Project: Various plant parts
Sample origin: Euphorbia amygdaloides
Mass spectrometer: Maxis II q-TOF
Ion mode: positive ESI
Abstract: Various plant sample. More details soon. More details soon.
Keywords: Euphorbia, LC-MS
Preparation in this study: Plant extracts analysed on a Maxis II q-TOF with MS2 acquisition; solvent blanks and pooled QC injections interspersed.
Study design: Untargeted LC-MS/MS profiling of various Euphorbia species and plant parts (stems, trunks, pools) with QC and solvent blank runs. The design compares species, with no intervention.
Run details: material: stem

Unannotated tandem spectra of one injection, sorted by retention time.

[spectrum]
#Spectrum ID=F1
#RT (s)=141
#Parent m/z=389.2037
m/z (Th)   Height
109.0651   38
121.1025   33
139.0741   24
145.1007   25
149.0246   100
149.0974   49
167.0377   20
175.1088   19
193.0980   24
199.1134   46
203.1096   23
213.1289   26
227.1435   20
231.1064   57
245.1571   22
271.1363   19
273.1522   22
283.1700   51
291.1219   60
293.1540   26
311.1657   33
329.1864   28

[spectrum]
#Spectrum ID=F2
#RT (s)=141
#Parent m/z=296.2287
m/z (Th)   Height
107.0491   33
149.0606   69
150.0635   5
167.0721   100
168.0737   12
185.0828   3
223.1343   7
296.2253   6

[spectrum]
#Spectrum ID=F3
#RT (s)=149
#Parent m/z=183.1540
m/z (Th)   Height
71.9636    3
72.0796    63
72.9372    5
73.0844    3
81.0683    3
85.0677    12
95.0835    3
95.0990    3
97.9682    2
113.9635   3
121.1004   3
141.9608   3
142.9383   2
151.0941   3
155.1107   3
156.1392   100
157.1401   6
157.1599   3
159.9685   2
160.9682   2
183.1515   34

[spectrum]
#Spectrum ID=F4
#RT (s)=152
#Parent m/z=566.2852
m/z (Th)   Height
124.0400   100
125.0441   8
159.0809   6
199.1123   4
211.1111   7
225.1276   6
249.1664   5
267.1733   16
277.1600   54
278.1622   13
295.1707   72
296.1731   15
313.1826   32
337.1789   5
355.1971   5
383.2238   18
418.1998   26
419.2063   6
478.2210   55
479.2234   16
488.2488   11
506.2535   8

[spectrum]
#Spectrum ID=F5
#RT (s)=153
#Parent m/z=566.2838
m/z (Th)   Height
124.0396   100
125.0423   6
187.1146   5
225.1306   6
249.1644   5
253.1222   4
267.1750   14
277.1602   54
278.1667   11
295.1691   84
296.1725   14
313.1801   23
314.1881   7
337.1818   4
383.2244   16
400.1921   5
418.1996   30
436.2142   5
478.2212   70
479.2268   23
488.2450   11
506.2475   6

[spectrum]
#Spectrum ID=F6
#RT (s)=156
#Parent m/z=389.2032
m/z (Th)   Height
125.0610   12
145.1004   11
149.0247   29
149.0959   12
159.1204   11
177.0937   16
179.0730   13
181.0867   11
193.0883   11
195.1171   12
213.1267   16
227.1495   12
231.1044   31
231.1385   10
255.1379   11
265.1597   13
283.1746   25
291.1220   23
311.1670   20
329.1757   26
330.1774   14
389.1976   100

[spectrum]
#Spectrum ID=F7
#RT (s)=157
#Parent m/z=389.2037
m/z (Th)   Height
109.0656   49
121.1022   39
125.0619   34
149.0249   35
149.0959   55
161.0963   30
175.1146   27
177.0935   29
179.0707   29
187.1182   30
203.1079   32
215.1414   29
217.1226   43
227.1430   26
231.1052   100
231.1338   35
273.1845   27
283.1729   50
291.1235   40
301.1852   28
311.1601   34
329.1736   59

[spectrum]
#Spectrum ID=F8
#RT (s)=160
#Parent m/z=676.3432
m/z (Th)   Height
149.0977   5
161.0968   5
189.1297   7
209.1178   6
237.1646   8
239.1451   9
251.1826   7
255.1783   6
269.1906   5
279.1763   33
297.1862   28
298.1880   7
339.1957   11
357.2072   23
358.2125   6
399.2177   19
400.2200   6
417.2276   100
418.2322   31
419.2320   6
459.2381   16
460.2376   4

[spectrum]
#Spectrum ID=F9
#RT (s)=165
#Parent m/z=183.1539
m/z (Th)   Height
72.0798    37
95.0817    2
141.9571   7
156.1393   100
157.1438   15
159.9646   3
165.1671   7
183.1500   36

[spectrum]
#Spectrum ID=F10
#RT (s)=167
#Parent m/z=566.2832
m/z (Th)   Height
124.0405   62
161.0981   5
183.1183   6
225.1297   5
249.1649   8
267.1758   14
277.1602   76
278.1630   12
295.1706   82
296.1736   19
313.1821   23
314.1826   5
337.1796   5
383.2241   10
418.2040   43
419.2042   11
478.2216   100
479.2259   35
480.2290   5
488.2416   15
489.2482   6
506.2522   9

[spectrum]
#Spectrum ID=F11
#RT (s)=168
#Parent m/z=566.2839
m/z (Th)   Height
124.0403   56
199.1133   5
249.1650   7
267.1748   15
277.1596   92
278.1642   20
295.1707   73
296.1750   14
313.1791   22
337.1800   7
355.1899   6
365.2142   6
383.2197   11
400.1876   5
418.2023   38
419.2050   10
436.2152   4
478.2232   100
479.2264   37
480.2300   6
488.2429   13
506.2583   12

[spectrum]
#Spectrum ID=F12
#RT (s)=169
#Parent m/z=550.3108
m/z (Th)   Height
121.1024   3
149.0961   5
175.1140   3
187.1126   14
189.1322   4
227.1446   3
229.1598   9
257.1905   4
267.1756   10
285.1859   13
286.1903   5
295.1698   11
313.1815   19
314.1834   5
331.1930   7
355.1943   3
373.2015   18
374.2043   4
433.2228   100
434.2247   35
435.2286   4
473.2535   9

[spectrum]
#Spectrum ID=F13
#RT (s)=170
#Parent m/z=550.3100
m/z (Th)   Height
149.0976   5
187.1136   12
189.1302   5
201.1311   3
215.1441   3
225.1284   4
227.1448   3
229.1601   9
267.1750   11
277.1536   4
277.1576   3
285.1854   13
295.1707   11
313.1805   23
314.1824   5
331.1920   8
373.2025   17
374.2065   3
433.2226   100
434.2269   29
435.2284   5
473.2513   9

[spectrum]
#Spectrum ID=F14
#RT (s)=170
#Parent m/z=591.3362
m/z (Th)   Height
83.0475    14
88.0800    17
97.0300    13
119.0856   14
140.0714   24
161.1069   14
213.1327   13
259.1298   14
295.1692   100
313.1761   25
343.2629   14
365.2070   26
379.1819   22
383.2256   14
466.2522   14
471.2696   27
473.2462   25
495.3824   14
508.8952   13
512.4164   24
525.2397   14
589.2556   43

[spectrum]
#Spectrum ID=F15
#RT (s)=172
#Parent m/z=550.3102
m/z (Th)   Height
135.0823   4
149.0966   7
187.1135   14
189.1298   4
201.1301   4
225.1284   4
227.1447   4
229.1236   4
229.1611   11
257.1545   3
267.1770   12
285.1868   16
295.1714   11
313.1813   22
314.1838   5
331.1897   8
373.2016   17
374.2054   4
433.2234   100
434.2265   29
435.2275   4
473.2539   9

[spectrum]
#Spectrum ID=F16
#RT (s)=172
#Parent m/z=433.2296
m/z (Th)   Height
93.0692    16
119.0855   44
133.0620   17
135.0802   25
149.0991   32
165.0932   21
173.0975   20
173.1365   17
177.0966   20
189.1287   27
201.1297   17
215.1443   23
229.1610   18
253.1627   16
267.1756   46
285.1904   28
313.1785   57
314.1827   19
331.1910   22
373.2027   41
374.2029   19
433.2259   100

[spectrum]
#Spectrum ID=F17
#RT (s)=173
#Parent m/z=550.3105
m/z (Th)   Height
149.0974   7
187.1137   13
189.1298   4
201.1296   3
225.1295   3
227.1432   3
229.1253   4
229.1605   11
257.1562   3
267.1760   12
277.1578   4
285.1866   15
295.1701   12
313.1807   22
314.1845   5
331.1923   8
373.2026   19
374.2072   3
433.2235   100
434.2262   26
435.2309   5
473.2540   9

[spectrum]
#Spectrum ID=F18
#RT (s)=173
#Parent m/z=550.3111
m/z (Th)   Height
149.0971   5
187.1135   11
189.1289   3
215.1447   4
225.1288   3
229.1604   10
239.1825   3
257.1909   3
267.1757   10
277.1540   3
285.1866   13
286.1909   3
295.1714   10
313.1808   21
314.1843   5
331.1917   6
373.2012   17
374.2049   4
433.2234   100
434.2262   30
435.2300   4
473.2537   9

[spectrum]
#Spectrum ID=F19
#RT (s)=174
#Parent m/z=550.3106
m/z (Th)   Height
149.0970   6
187.1134   12
189.1289   4
201.1290   4
225.1287   3
227.1442   3
229.1235   3
229.1601   9
257.1555   3
267.1759   11
277.1550   4
285.1871   14
295.1708   11
313.1811   22
314.1824   4
331.1915   7
373.2018   18
374.2028   3
433.2229   100
434.2265   30
435.2284   5
473.2536   9

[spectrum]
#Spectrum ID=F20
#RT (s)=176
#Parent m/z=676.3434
m/z (Th)   Height
149.0970   6
157.1037   4
161.0979   7
189.1296   5
209.1175   6
221.1331   5
237.1650   8
239.1455   8
251.1827   6
255.1764   7
279.1763   25
280.1808   7
297.1860   33
298.1880   5
315.1959   5
339.1940   10
357.2066   20
358.2097   4
399.2166   15
417.2273   100
418.2306   24
459.2384   17

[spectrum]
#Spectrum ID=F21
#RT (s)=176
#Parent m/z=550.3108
m/z (Th)   Height
149.0973   7
187.1134   14
189.1292   5
225.1297   4
227.1441   5
229.1255   3
229.1607   12
249.1647   3
257.1917   4
267.1761   12
285.1862   14
286.1910   3
295.1697   11
313.1806   23
314.1860   5
331.1923   8
373.2018   18
374.2038   4
433.2229   100
434.2264   28
435.2290   4
473.2527   9

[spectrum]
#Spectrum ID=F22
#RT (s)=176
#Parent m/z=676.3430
m/z (Th)   Height
149.1001   6
161.0982   4
167.1075   4
171.1208   4
189.1305   6
211.1494   4
237.1642   6
239.1441   6
255.1749   6
269.1913   6
279.1759   24
280.1776   5
297.1871   29
298.1880   5
315.1962   4
339.1966   12
357.2064   18
358.2097   5
399.2172   13
417.2281   100
418.2296   23
459.2374   17

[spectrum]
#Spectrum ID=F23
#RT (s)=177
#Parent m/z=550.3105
m/z (Th)   Height
149.0974   7
187.1135   13
189.1293   4
201.1296   4
225.1298   5
227.1438   4
229.1245   4
229.1600   11
267.1764   10
277.1542   4
285.1861   13
295.1702   10
311.1650   4
313.1812   25
314.1825   5
331.1917   8
373.2019   16
374.2044   4
433.2225   100
434.2256   28
435.2255   5
473.2523   9

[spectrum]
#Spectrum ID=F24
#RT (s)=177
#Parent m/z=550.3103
m/z (Th)   Height
135.0814   3
149.0968   6
187.1138   12
189.1293   4
215.1440   3
225.1288   4
227.1444   3
229.1603   10
267.1760   9
277.1531   3
285.1873   13
295.1698   9
311.1661   6
313.1807   22
314.1826   5
331.1924   8
373.2023   16
374.2061   4
433.2231   100
434.2253   31
435.2276   4
473.2524   8

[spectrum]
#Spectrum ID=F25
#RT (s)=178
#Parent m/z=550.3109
m/z (Th)   Height
149.0983   5
187.1136   12
189.1285   4
225.1284   4
227.1449   3
229.1605   11
257.1914   4
267.1765   10
277.1532   4
285.1861   12
295.1706   10
311.1651   7
313.1810   20
314.1831   4
331.1907   7
355.1903   3
373.2013   16
374.2045   4
433.2232   100
434.2267   30
435.2271   4
473.2527   9

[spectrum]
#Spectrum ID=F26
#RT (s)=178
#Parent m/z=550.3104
m/z (Th)   Height
149.0978   6
161.0974   3
187.1142   10
189.1289   4
201.1296   4
225.1292   4
227.1461   4
229.1602   9
267.1760   12
285.1865   13
293.1544   3
295.1710   10
311.1671   7
313.1814   21
314.1853   6
331.1915   7
373.2018   17
374.2055   4
433.2234   100
434.2258   31
435.2290   5
473.2517   8

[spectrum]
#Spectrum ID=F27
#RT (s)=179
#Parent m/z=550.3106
m/z (Th)   Height
149.0969   6
187.1140   13
189.1287   4
201.1301   4
225.1300   4
227.1451   4
229.1605   10
267.1754   10
285.1854   13
293.1544   3
295.1699   8
311.1649   8
313.1814   21
314.1840   5
331.1913   8
355.1917   3
373.2020   16
374.2032   4
433.2227   100
434.2264   29
435.2298   5
473.2539   10

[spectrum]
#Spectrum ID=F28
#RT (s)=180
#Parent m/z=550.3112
m/z (Th)   Height
149.0977   6
187.1142   13
189.1288   4
201.1285   3
225.1282   3
229.1232   4
229.1600   10
267.1757   11
277.1554   4
285.1864   13
293.1561   4
295.1706   11
311.1662   8
313.1805   21
314.1855   5
331.1916   8
373.2025   16
374.2039   4
433.2229   100
434.2254   30
435.2272   5
473.2523   9

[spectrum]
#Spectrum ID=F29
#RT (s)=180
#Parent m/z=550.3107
m/z (Th)   Height
149.0974   5
161.0966   3
187.1143   11
189.1286   3
201.1304   4
225.1288   4
227.1439   4
229.1595   10
267.1758   11
285.1864   13
293.1547   3
295.1702   11
311.1653   10
313.1800   19
314.1830   4
331.1913   8
373.2012   16
374.2047   4
433.2227   100
434.2254   29
435.2277   4
473.2532   9

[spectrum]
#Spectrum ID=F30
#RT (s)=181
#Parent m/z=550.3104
m/z (Th)   Height
149.0974   7
187.1133   14
189.1286   5
201.1282   3
225.1281   4
227.1457   4
229.1246   4
229.1600   11
267.1756   14
285.1861   13
295.1713   11
311.1656   9
313.1806   22
314.1844   4
331.1926   7
373.2013   18
374.2037   4
433.2226   100
434.2256   28
435.2271   5
473.2522   9
474.2571   4

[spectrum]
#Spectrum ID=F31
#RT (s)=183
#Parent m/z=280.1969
m/z (Th)   Height
93.0608    6
118.0743   6
128.0916   6
135.1149   6
149.0231   43
157.1036   13
167.0859   11
178.0800   6
178.1193   8
182.1201   8
183.0977   8
195.0796   11
205.0701   11
223.0781   65
224.0841   16
224.1288   100
233.1377   6
234.1334   17
251.0691   28
252.0749   18
253.0791   6
263.1396   11

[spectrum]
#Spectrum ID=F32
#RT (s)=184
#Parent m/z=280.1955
m/z (Th)   Height
90.9824    1
91.0590    1
131.0883   1
149.0248   9
150.0255   1
155.0985   1
167.0856   1
195.0777   2
206.0768   1
206.1191   1
219.0719   1
220.9280   1
223.0766   3
224.0851   1
224.1318   10
225.1312   2
233.0663   1
234.1410   2
251.0661   3
252.0781   1
263.1392   1
280.1920   100

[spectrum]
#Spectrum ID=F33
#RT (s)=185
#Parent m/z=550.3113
m/z (Th)   Height
135.0815   4
149.0976   6
187.1140   12
189.1291   4
201.1288   3
225.1289   4
227.1434   3
229.1599   11
267.1758   11
277.1580   3
285.1856   14
295.1697   12
311.1654   6
313.1801   23
314.1834   4
331.1916   8
373.2010   19
374.2047   4
433.2229   100
434.2249   28
435.2273   5
473.2525   8

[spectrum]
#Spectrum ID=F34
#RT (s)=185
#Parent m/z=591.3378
m/z (Th)   Height
83.0436    17
89.0603    16
133.0867   31
149.0973   33
159.0844   17
215.1051   31
219.1114   16
221.9661   16
224.1197   21
227.1462   16
229.1609   29
239.1531   23
253.1169   16
293.1624   22
295.1611   24
313.1768   32
331.1957   22
433.2231   76
473.2484   26
495.3727   41
512.4124   100
513.4173   21

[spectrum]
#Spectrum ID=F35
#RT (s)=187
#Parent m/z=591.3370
m/z (Th)   Height
89.0659    18
164.9321   19
165.0935   33
173.8337   17
175.1151   16
177.1204   70
189.0955   22
197.9761   17
213.2186   24
227.1452   24
285.1943   45
295.1820   35
313.1788   18
314.1851   19
331.1880   20
364.9300   17
433.2234   100
473.2675   31
477.2269   28
495.3921   49
512.4081   45
513.4155   51

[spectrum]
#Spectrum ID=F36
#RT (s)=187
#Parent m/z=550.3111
m/z (Th)   Height
149.0974   7
187.1138   14
189.1286   5
201.1304   4
225.1300   5
229.1243   4
229.1603   12
257.1914   4
267.1768   12
277.1549   4
285.1870   15
295.1708   12
311.1669   7
313.1820   24
314.1846   5
331.1915   8
373.2032   20
374.2055   5
433.2243   100
434.2271   29
435.2266   5
473.2544   8

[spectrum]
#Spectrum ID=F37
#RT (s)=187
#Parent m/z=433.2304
m/z (Th)   Height
121.1027   24
135.0822   35
149.0964   45
159.0799   18
189.0922   21
189.1296   30
203.1085   19
211.1503   27
213.1291   16
217.1279   24
225.1336   20
227.1441   25
229.1584   27
245.1567   20
257.1526   17
267.1757   48
285.1882   58
295.1704   49
313.1800   100
314.1841   23
331.1899   21
373.2018   60

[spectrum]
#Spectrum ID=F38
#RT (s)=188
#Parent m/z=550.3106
m/z (Th)   Height
149.0970   6
187.1137   14
189.1295   5
201.1290   4
225.1289   4
227.1438   4
229.1241   4
229.1601   11
267.1754   12
277.1551   4
285.1863   14
295.1710   11
311.1641   7
313.1804   23
314.1824   5
331.1911   7
373.2017   18
374.2041   5
433.2227   100
434.2265   28
435.2281   4
473.2521   9

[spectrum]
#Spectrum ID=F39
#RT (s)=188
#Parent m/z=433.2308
m/z (Th)   Height
109.0637   30
119.0844   39
135.0830   22
149.0992   28
163.1130   26
171.1176   33
183.1143   23
187.1140   24
189.1320   52
225.1270   24
225.1646   24
227.1518   22
229.1646   36
255.1383   34
257.1877   21
267.1743   64
277.1432   22
285.1871   68
295.1691   67
313.1836   100
373.1985   75
415.2103   27

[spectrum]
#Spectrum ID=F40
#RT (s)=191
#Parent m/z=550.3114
m/z (Th)   Height
149.0971   6
187.1141   12
189.1284   4
225.1292   4
227.1447   4
229.1231   3
229.1605   10
257.1911   4
267.1759   11
277.1550   3
285.1865   13
295.1709   11
311.1656   6
313.1815   23
314.1850   4
331.1914   7
373.2020   18
374.2049   4
433.2236   100
434.2262   28
435.2282   5
473.2525   9

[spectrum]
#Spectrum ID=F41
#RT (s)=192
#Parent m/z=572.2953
m/z (Th)   Height
105.0344   5
121.1004   4
149.0990   9
187.1126   19
197.1327   6
211.1493   5
225.1285   5
227.1409   4
229.1611   12
243.1421   5
247.1337   4
257.1976   6
267.1772   14
285.1866   17
295.1687   14
313.1818   27
331.1934   9
373.2055   20
374.2050   5
433.2224   100
434.2251   19
495.2357   8

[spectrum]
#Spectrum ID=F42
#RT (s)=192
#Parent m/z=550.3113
m/z (Th)   Height
149.0980   6
187.1136   13
189.1288   4
225.1293   4
227.1450   4
229.1242   4
229.1603   11
257.1918   3
267.1765   13
277.1558   4
285.1862   15
295.1705   12
311.1663   7
313.1814   23
314.1850   5
331.1911   8
373.2022   18
374.2060   4
433.2235   100
434.2264   31
435.2298   4
473.2534   8

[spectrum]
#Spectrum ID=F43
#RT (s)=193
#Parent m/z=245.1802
m/z (Th)   Height
73.0266    8
95.0854    10
113.1292   5
115.0395   100
116.0442   7
133.0524   19
155.1008   5
171.1054   3
173.1213   9
178.9712   5
185.1238   2
185.9659   3
191.1810   15
205.1297   5
211.1752   5
226.1737   7
227.1194   6
227.2063   4
228.2502   8
229.0497   8
229.1400   8

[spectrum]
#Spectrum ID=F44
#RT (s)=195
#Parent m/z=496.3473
m/z (Th)   Height
104.1065   83
105.0328   5
105.1114   9
110.0651   3
183.9870   3
184.0742   92
185.0794   8
251.2010   3
267.1648   3
298.0449   3
313.1764   7
335.1683   11
335.2263   3
395.1828   100
395.2850   3
396.1871   31
397.1864   4
436.8441   5
457.1558   3
478.3307   11
479.3342   8
493.5389   3

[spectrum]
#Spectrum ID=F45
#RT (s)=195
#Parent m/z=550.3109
m/z (Th)   Height
149.0975   6
187.1134   12
189.1285   4
225.1283   5
227.1443   5
229.1608   12
265.1607   5
267.1765   10
277.1512   4
285.1864   13
293.1544   9
295.1709   13
311.1657   23
312.1685   8
313.1808   22
314.1848   5
331.1914   6
373.2021   15
433.2232   100
434.2250   26
435.2294   5
473.2527   8

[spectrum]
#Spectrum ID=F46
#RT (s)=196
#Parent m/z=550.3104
m/z (Th)   Height
149.0972   6
187.1131   11
189.1288   4
225.1302   4
229.1599   9
247.1447   5
265.1609   7
267.1758   10
275.1392   6
283.1686   5
285.1855   11
293.1559   15
294.1569   5
295.1712   9
311.1656   35
312.1689   12
313.1809   21
331.1925   6
373.2017   15
433.2232   100
434.2250   26
473.2541   8

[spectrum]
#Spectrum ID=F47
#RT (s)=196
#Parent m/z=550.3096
m/z (Th)   Height
149.0973   6
187.1139   10
229.1603   9
247.1469   6
265.1595   8
267.1771   9
275.1385   8
283.1716   8
285.1867   11
293.1543   21
294.1592   8
295.1711   10
311.1662   47
312.1696   17
313.1798   19
331.1919   6
371.1854   5
373.2034   15
433.2232   100
434.2270   28
435.2327   5
473.2534   8

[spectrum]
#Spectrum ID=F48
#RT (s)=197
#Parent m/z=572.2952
m/z (Th)   Height
121.1020   6
149.0983   7
187.1147   14
189.1273   4
197.1327   5
201.1293   5
227.1454   4
229.1244   5
229.1616   12
249.1667   6
267.1783   15
277.1517   6
285.1847   13
295.1697   16
313.1816   24
314.1858   7
331.1937   9
373.2020   18
374.2068   5
433.2227   100
434.2262   29
495.2364   8

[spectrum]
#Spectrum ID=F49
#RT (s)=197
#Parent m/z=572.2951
m/z (Th)   Height
187.1122   22
189.1296   6
201.1294   7
225.1259   8
227.1450   6
229.1602   17
239.1826   5
253.1594   5
257.1566   6
257.1956   7
267.1767   16
277.1627   7
285.1868   19
295.1704   14
313.1814   35
314.1834   6
331.1938   9
373.2025   17
433.2236   100
434.2241   24
435.2251   6
495.2348   9

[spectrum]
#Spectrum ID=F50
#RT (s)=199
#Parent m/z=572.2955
m/z (Th)   Height
105.0360   6
149.0992   9
177.0934   6
187.1136   21
189.1298   5
225.1312   5
227.1472   5
229.1617   19
257.1910   7
267.1742   14
285.1871   16
295.1696   14
296.1730   6
313.1805   24
314.1845   6
331.1906   10
373.2019   19
374.2094   5
433.2238   100
434.2258   28
435.2259   5
495.2338   7

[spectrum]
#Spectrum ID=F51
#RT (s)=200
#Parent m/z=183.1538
m/z (Th)   Height
72.0809    69
72.9417    6
113.9631   12
114.0697   5
119.0226   4
123.0576   4
125.0881   4
125.9411   4
131.9714   10
147.0748   4
148.9766   10
156.1409   100
156.8586   3
157.1456   16
159.9686   5
165.0906   3
168.1050   5
168.7939   3

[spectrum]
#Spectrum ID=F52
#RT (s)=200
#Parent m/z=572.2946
m/z (Th)   Height
105.0326   6
149.0962   10
177.0901   5
187.1129   17
189.1276   7
201.1276   6
215.1421   5
227.1471   5
229.1598   17
257.1577   6
267.1764   16
277.1551   7
285.1852   15
286.1886   7
295.1740   11
313.1814   29
314.1844   5
331.1922   9
373.2007   21
433.2224   100
434.2270   28
495.2344   7

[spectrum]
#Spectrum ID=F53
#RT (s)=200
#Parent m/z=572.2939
m/z (Th)   Height
135.0827   5
149.0971   4
161.0962   5
187.1131   18
201.1307   7
225.1329   6
227.1436   5
229.1592   12
239.1451   5
257.1899   4
267.1746   16
277.1516   5
285.1907   19
295.1710   12
313.1806   35
314.1819   7
331.1923   10
373.2033   16
433.2219   100
434.2231   31
435.2252   6
495.2360   10

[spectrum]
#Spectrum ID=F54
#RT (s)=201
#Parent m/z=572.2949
m/z (Th)   Height
121.1020   4
149.0962   7
187.1131   16
189.1282   5
201.1266   5
215.1447   5
225.1286   6
227.1454   6
229.1258   5
229.1619   17
267.1762   13
277.1478   5
285.1859   14
295.1700   13
313.1809   28
314.1815   5
331.1914   9
373.2016   20
374.2054   4
433.2230   100
434.2268   29
495.2354   10

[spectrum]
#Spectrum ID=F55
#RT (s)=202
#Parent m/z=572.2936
m/z (Th)   Height
105.0343   5
121.1021   5
149.0971   7
187.1151   13
189.1266   6
201.1295   5
225.1290   7
227.1457   4
229.1245   6
229.1596   12
239.1463   5
267.1746   13
285.1867   15
295.1720   13
313.1815   27
314.1854   6
331.1940   7
373.2003   12
374.2068   6
433.2231   100
434.2292   26
495.2384   9

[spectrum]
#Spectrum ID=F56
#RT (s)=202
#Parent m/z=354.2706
m/z (Th)   Height
137.0997   4
147.0809   5
154.1264   4
165.0960   11
178.1296   7
182.1190   64
182.1531   4
183.1066   25
196.1332   6
200.1303   66
201.1314   4
206.1174   9
224.1294   48
225.1323   7
242.1410   84
243.1416   8
294.2408   6
295.2298   5
312.2538   100
313.2570   23
314.2552   4
336.2521   8

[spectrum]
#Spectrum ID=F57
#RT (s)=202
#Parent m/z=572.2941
m/z (Th)   Height
105.0336   6
121.1009   5
149.0965   11
159.1212   5
187.1137   18
189.1308   7
201.1269   9
215.1453   5
225.1267   5
229.1246   6
229.1628   15
247.1363   5
257.1873   5
267.1757   12
285.1856   19
295.1701   16
313.1828   28
331.1914   11
373.2023   17
433.2233   100
434.2252   28
495.2357   10

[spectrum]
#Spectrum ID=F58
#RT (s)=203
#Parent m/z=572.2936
m/z (Th)   Height
105.0329   5
149.0991   7
177.0917   4
187.1131   18
189.1282   4
201.1285   6
225.1304   5
227.1466   4
229.1602   13
257.1902   4
267.1771   16
277.1594   5
285.1875   14
295.1693   14
313.1816   20
314.1814   5
331.1915   6
373.2028   14
433.2227   100
434.2264   27
435.2285   6
495.2372   10

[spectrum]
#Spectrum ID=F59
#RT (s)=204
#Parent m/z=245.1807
m/z (Th)   Height
71.0995    7
73.0267    15
79.9767    4
115.0401   100
133.0488   37
135.1476   3
137.1005   4
147.1207   4
155.1043   10
155.1218   7
161.1349   4
165.8703   2
169.0912   4
180.1702   4
181.1615   5
185.0402   4
200.1778   4
209.1927   4
226.1799   6
226.9729   3
227.1844   11
229.1843   8

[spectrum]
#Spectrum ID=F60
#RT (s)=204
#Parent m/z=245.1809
m/z (Th)   Height
73.0277    12
109.1162   3
111.0685   5
115.0397   100
115.8624   2
116.0417   7
133.0534   35
142.0866   3
144.9946   4
173.1201   6
177.1253   5
184.8780   4
184.9051   3
203.9785   3
209.1841   5
226.1770   4
229.1764   4

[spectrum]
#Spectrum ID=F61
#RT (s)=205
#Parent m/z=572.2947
m/z (Th)   Height
105.0337   6
135.0819   5
149.0971   6
161.0988   5
187.1129   19
189.1297   5
201.1302   4
227.1422   6
229.1242   5
229.1593   10
257.1910   6
267.1771   12
285.1855   16
295.1716   11
313.1808   26
314.1867   8
331.1915   7
373.2032   18
433.2228   100
434.2271   22
435.2265   5
495.2386   8

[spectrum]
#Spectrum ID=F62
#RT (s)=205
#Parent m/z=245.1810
m/z (Th)   Height
71.0810    6
73.0317    8
88.0949    6
109.1047   8
113.1346   13
115.0387   100
115.0634   7
116.0437   14
116.9905   4
121.0984   4
122.1090   2
129.0521   3
133.0515   31
134.0543   3
149.1311   4
152.1173   5
155.1081   16
181.0971   4
188.9544   3
211.1662   4
213.1558   5
229.2003   4

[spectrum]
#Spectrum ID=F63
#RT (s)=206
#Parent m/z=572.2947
m/z (Th)   Height
121.1011   4
149.0977   8
187.1130   15
189.1283   5
201.1287   6
225.1283   4
227.1476   4
229.1249   5
229.1593   13
239.1821   4
267.1758   10
277.1524   5
285.1860   17
295.1695   12
313.1808   27
314.1833   5
331.1928   7
355.1925   4
373.2021   16
433.2215   100
434.2249   24
495.2346   9
